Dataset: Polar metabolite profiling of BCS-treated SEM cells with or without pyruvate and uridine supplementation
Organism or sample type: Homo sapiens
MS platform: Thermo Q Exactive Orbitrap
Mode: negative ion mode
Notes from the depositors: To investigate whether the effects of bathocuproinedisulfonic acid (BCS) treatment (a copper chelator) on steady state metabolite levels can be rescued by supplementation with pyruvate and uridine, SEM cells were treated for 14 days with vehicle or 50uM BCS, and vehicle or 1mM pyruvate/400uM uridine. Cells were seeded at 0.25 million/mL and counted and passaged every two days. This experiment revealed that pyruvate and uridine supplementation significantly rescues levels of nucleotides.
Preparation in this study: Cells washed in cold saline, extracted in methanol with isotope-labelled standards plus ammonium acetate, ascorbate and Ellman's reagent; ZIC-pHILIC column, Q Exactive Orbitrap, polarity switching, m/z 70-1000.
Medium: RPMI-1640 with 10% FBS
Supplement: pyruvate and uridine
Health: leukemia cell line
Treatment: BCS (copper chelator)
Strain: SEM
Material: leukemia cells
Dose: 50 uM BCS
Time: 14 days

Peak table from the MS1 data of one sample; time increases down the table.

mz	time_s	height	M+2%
332.062	659	2.2e5	-
99.009	660	6.1e5	-
112.988	660	4.6e5	-
135.034	660	4.5e5	-
135.072	660	2.4e5	-
135.037	660	2.1e5	-
182.997	660	1.7e5	-
438.982	660	1.6e5	-
207.005	660	1.2e5	-
207.025	660	1.1e5	-
169.016	660	9.3e4	-
152.035	660	8.1e4	-
466.988	660	7.0e4	-
423.082	661	1.7e5	-
422.963	661	1.6e5	-
423.070	661	1.4e5	-
423.099	661	5.8e4	-
129.019	661	1.1e6	-
152.989	661	5.9e5	-
415.037	661	4.9e5	-
134.989	661	2.2e5	-
795.056	661	1.3e5	-
751.964	661	1.1e5	-
757.968	661	1.1e5	-
228.984	661	6.0e4	-
282.522	661	5.5e4	-
143.108	663	9.7e5	-
735.982	663	5.4e5	20
78.959	663	1.7e5	-
92.022	663	1.4e5	-
170.028	663	6.9e4	-
159.103	663	6.8e4	-
244.961	663	6.3e4	-
336.327	663	6.0e4	-
221.082	663	5.6e4	-
201.077	663	5.6e4	-
89.024	664	1.2e6	-
115.076	664	9.3e5	-
456.993	664	7.0e5	-
379.033	664	5.0e5	-
351.038	664	3.3e5	-
587.979	664	1.8e5	-
378.036	664	1.1e5	-
103.040	664	7.4e4	-
139.076	664	5.5e4	-
368.008	664	5.5e4	-
426.021	666	7.5e5	4
282.020	666	2.5e5	-
134.047	666	2.1e5	-
90.971	666	1.1e5	-
163.113	666	7.6e4	-
363.068	666	7.2e4	-
167.005	666	6.4e4	-
211.134	666	6.1e4	-
573.965	666	6.0e4	-
543.935	667	7.0e4	-
363.038	667	7.1e5	-
289.115	667	2.3e5	-
545.968	667	2.1e5	-
197.977	667	2.1e5	-
264.474	667	2.0e5	-
516.973	667	1.2e5	-
392.904	667	1.1e5	-
167.038	667	9.5e4	-
424.054	667	6.7e4	-
546.503	667	5.4e4	-
625.942	668	7.6e4	-
549.939	668	6.9e4	-
379.068	668	5.6e4	-
88.988	669	2.6e5	-
380.064	669	1.9e5	-
213.007	669	1.6e5	-
197.911	669	8.3e4	-
587.030	669	7.8e4	-
117.056	669	7.6e4	-
221.082	669	5.6e4	-
123.999	670	7.9e5	-
108.003	670	1.9e5	-
403.999	670	1.6e5	-
424.041	670	1.0e5	-
350.042	670	8.8e4	-
308.978	670	7.8e4	-
158.925	670	6.5e4	-
129.019	672	8.8e5	-
362.041	672	1.3e5	-
319.044	672	8.6e4	-
407.028	673	4.0e5	-
261.966	673	8.5e4	-
580.025	673	5.5e4	-
241.012	673	2.9e5	-
372.003	673	1.6e5	-
362.051	673	1.6e5	-
134.989	673	7.5e4	-
100.986	673	7.2e4	-
213.150	673	6.2e4	-
404.028	673	5.6e4	-
425.038	675	4.2e5	-
353.009	675	1.3e5	-
93.019	675	1.0e5	-
88.040	675	7.2e4	-
96.009	675	5.8e4	-
254.990	675	5.7e4	-
158.009	675	5.6e4	-
89.024	676	9.8e5	-
392.036	676	1.1e5	-
388.966	676	8.9e4	-
405.041	676	5.4e4	-
112.988	678	3.9e5	-
88.988	678	2.9e5	-
129.019	679	1.1e6	-
123.999	679	9.8e5	-
108.004	681	2.2e5	-
391.033	682	8.4e5	-
136.033	682	7.4e5	-
390.036	682	2.1e5	-
135.036	682	1.1e5	-
239.004	682	1.1e5	-
257.981	682	1.0e5	-
206.031	682	9.4e4	-
245.030	682	9.2e4	-
303.083	684	9.3e5	3
285.073	684	3.5e5	-
197.978	684	2.7e5	-
335.006	684	1.5e5	-
154.975	684	1.1e5	-
341.073	684	9.6e4	-
578.960	684	6.5e4	-
235.046	684	5.5e4	-
533.087	685	7.2e4	-
118.999	686	9.3e5	-
184.986	686	1.8e5	-
198.061	686	1.2e5	-
78.959	686	8.9e4	-
100.040	686	5.8e4	-
295.031	686	5.7e4	-
87.009	687	3.8e5	-
149.009	687	2.6e5	-
365.036	687	8.6e4	-
257.030	687	7.7e4	-
154.003	687	6.1e4	-
143.108	689	8.6e5	-
402.011	689	3.9e5	-
335.043	689	2.4e5	-
135.035	689	8.8e4	-
425.073	689	7.1e4	-
115.076	692	8.1e5	-
99.009	692	5.1e5	-
367.052	692	2.8e5	-
426.070	692	2.6e5	7
168.981	692	2.0e5	-
385.063	692	1.0e5	-
408.059	692	9.0e4	-
93.019	692	8.9e4	-
154.996	692	6.1e4	-
134.047	692	6.1e4	-
265.056	692	5.7e4	-
395.968	693	2.9e5	-
396.961	693	1.5e5	-
123.999	693	1.1e6	-
106.996	693	6.3e5	-
257.981	693	1.0e5	-
87.009	695	4.3e5	-
197.978	695	3.0e5	-
197.913	695	1.4e5	-
219.968	695	1.2e5	-
643.119	695	1.1e5	18
277.057	695	1.1e5	-
153.990	695	8.2e4	-
192.023	695	6.2e4	-
174.017	695	5.7e4	-
121.029	698	7.2e5	-
99.009	698	4.7e5	-
744.087	698	1.5e5	-
371.538	699	7.6e4	-
147.030	699	7.0e5	-
172.958	699	1.2e5	-
154.003	699	8.1e4	-
153.990	699	7.3e4	-
135.045	699	7.2e4	-
279.036	699	7.1e4	-
126.020	699	6.8e4	-
313.004	701	1.3e6	3
312.008	701	3.3e5	-
129.019	701	1.1e6	-
390.981	701	8.3e5	5
87.009	701	4.3e5	-
267.036	701	3.0e5	-
393.048	701	2.5e5	-
427.053	701	2.1e5	-
389.985	701	1.7e5	-
281.015	701	1.5e5	-
175.032	701	1.1e5	-
468.958	701	9.7e4	-
185.987	701	5.8e4	-
100.988	702	1.8e5	-
409.099	702	1.5e5	-
441.050	702	1.5e5	-
321.008	704	2.1e5	-
392.052	704	7.1e4	-
144.945	704	6.2e4	-
307.011	705	3.2e5	-
121.029	705	7.4e5	-
277.018	705	1.2e5	-
137.036	705	1.0e5	-
306.015	705	8.3e4	-
432.985	705	6.7e4	-
617.956	705	6.4e4	-
340.982	705	5.9e4	-
118.030	705	5.7e4	-
288.950	707	1.3e6	-
210.972	707	8.7e5	-
220.940	707	8.1e5	-
112.988	707	3.2e5	-
287.953	707	3.2e5	-
270.939	707	2.8e5	-
366.927	707	2.7e5	7
209.976	707	2.0e5	-
290.947	707	1.8e5	16
298.917	707	1.8e5	-
148.955	707	1.7e5	-
273.006	707	1.7e5	-
289.949	707	1.4e5	-
128.968	707	1.0e5	-
312.943	707	8.8e4	-
269.942	707	8.0e4	-
198.954	707	7.2e4	-
306.926	707	6.2e4	-
132.995	707	6.1e4	-
202.941	707	6.1e4	-
200.965	709	3.5e5	-
110.970	709	2.7e5	-
90.992	709	8.2e4	-
348.917	709	8.0e4	-
88.991	709	7.5e4	-
78.959	709	7.0e4	-
153.990	709	6.9e4	-
154.947	709	5.5e4	-
265.020	710	5.9e5	-
611.148	710	1.9e5	14
588.076	710	1.7e5	-
246.062	710	1.3e5	-
166.975	710	1.1e5	-
175.017	710	1.0e5	-
278.999	710	7.8e4	-
614.151	710	7.4e4	-
365.931	710	6.7e4	-
87.009	712	3.9e5	-
228.051	712	6.3e4	-
145.087	712	6.1e4	-
121.029	713	7.2e5	-
96.960	713	5.0e5	-
197.912	713	1.4e5	-
276.072	713	1.3e5	-
266.023	713	7.0e4	-
309.964	713	6.7e4	-
154.995	713	5.5e4	-
617.155	714	1.9e5	-
143.108	715	9.1e5	-
452.082	715	8.4e4	-
118.942	716	1.3e5	-
116.983	716	1.2e5	-
288.917	716	1.1e5	-
175.033	716	8.9e4	-
92.025	716	5.4e4	-
409.043	718	8.1e5	5
138.971	718	2.5e5	-
216.909	718	2.4e5	-
204.999	718	1.7e5	-
317.936	718	7.3e4	-
398.967	718	6.6e4	-
392.036	718	6.5e4	-
392.052	718	6.3e4	-
186.005	719	2.4e5	-
408.046	719	1.9e5	-
142.015	719	1.1e5	-
261.073	719	9.3e4	-
247.057	719	6.6e4	-
391.033	720	4.2e5	-
272.992	720	2.8e5	-
492.932	720	1.6e5	-
390.036	720	1.1e5	-
427.053	720	7.8e4	-
272.041	720	6.6e4	-
252.915	720	6.0e4	-
194.928	721	4.2e5	-
463.004	721	3.3e5	-
602.907	721	1.4e5	-
174.938	721	1.1e5	-
98.956	721	8.7e4	-
135.971	721	6.5e4	-
217.018	721	6.2e4	-
115.076	722	8.1e5	-
123.009	722	3.3e5	-
125.024	722	3.0e5	-
493.946	722	1.2e5	-
252.463	722	1.1e5	-
229.976	722	6.0e4	-
365.036	724	6.7e5	-
402.995	724	3.2e5	-
381.048	724	1.9e5	6
392.904	724	7.4e4	-
129.019	724	1.1e6	-
504.930	724	1.1e6	16
216.015	724	9.3e5	-
124.016	724	5.7e5	-
442.017	724	4.4e5	-
293.051	724	1.1e5	-
252.960	724	9.0e4	-
564.953	724	7.2e4	-
103.040	724	6.6e4	-
199.008	724	6.2e4	-
138.015	724	6.1e4	-
153.092	724	5.8e4	-
380.052	724	5.6e4	-
520.908	725	8.6e4	-
526.912	725	7.7e4	-
111.009	725	1.2e6	-
251.962	725	5.3e5	-
375.038	725	8.1e4	-
127.040	725	6.6e4	-
86.025	725	5.9e4	-
351.057	727	1.9e5	-
484.965	727	1.5e5	-
415.956	727	1.5e5	-
363.038	727	1.3e5	-
78.959	727	1.0e5	-
109.041	727	6.0e4	-
290.968	728	1.4e5	-
294.994	728	3.1e5	-
371.975	728	1.3e5	-
93.019	728	1.0e5	-
191.029	728	8.5e4	-
220.147	728	7.8e4	-
193.008	728	7.0e4	-
372.971	730	3.4e5	5
207.015	730	2.6e5	-
99.045	730	7.5e4	-
450.948	730	7.4e4	-
115.076	732	8.4e5	-
87.009	732	3.7e5	-
124.994	732	1.3e5	-
112.012	732	9.4e4	-
98.967	732	8.9e4	-
130.023	732	8.4e4	-
88.040	732	5.8e4	-
221.082	732	5.6e4	-
121.029	733	8.0e5	-
338.989	733	3.2e5	-
212.989	735	1.7e5	-
411.996	735	1.0e5	-
259.046	735	8.3e4	-
224.028	735	8.1e4	-
293.997	735	8.1e4	-
225.150	735	7.4e4	-
258.921	735	7.4e4	-
251.165	735	7.2e4	-
220.972	735	7.2e4	-
291.160	735	7.0e4	-
271.227	735	6.7e4	-
239.129	735	6.1e4	-
246.023	735	5.6e4	-
242.221	735	5.4e4	-
460.900	736	2.0e5	-
604.070	736	1.9e5	-
703.927	736	1.8e5	-
250.145	736	1.0e5	-
410.960	736	6.7e4	-
336.327	736	6.0e4	-
641.939	736	5.8e4	-
490.873	736	5.4e4	-
197.974	738	9.8e5	-
198.002	738	8.6e5	-
125.995	738	5.3e5	-
139.994	738	4.1e5	-
124.994	738	4.1e5	-
87.009	738	3.9e5	-
198.014	738	3.1e5	-
200.994	738	2.2e5	-
153.946	738	2.1e5	-
420.958	738	1.0e5	-
388.967	738	6.4e4	-
534.855	738	6.3e4	-
197.999	739	1.1e6	-
156.001	739	3.2e5	-
167.989	739	2.8e5	-
154.005	739	2.1e5	-
235.170	739	1.6e5	-
640.944	739	8.2e4	-
251.971	739	7.4e4	-
434.934	739	6.9e4	-
639.941	740	1.1e5	-
154.003	741	6.9e5	-
135.986	741	6.5e5	-
168.984	741	6.5e5	-
247.009	741	4.6e5	-
107.991	741	4.1e5	-
185.082	741	1.8e5	-
409.074	741	1.3e5	-
333.046	741	1.3e5	-
110.991	742	1.3e6	-
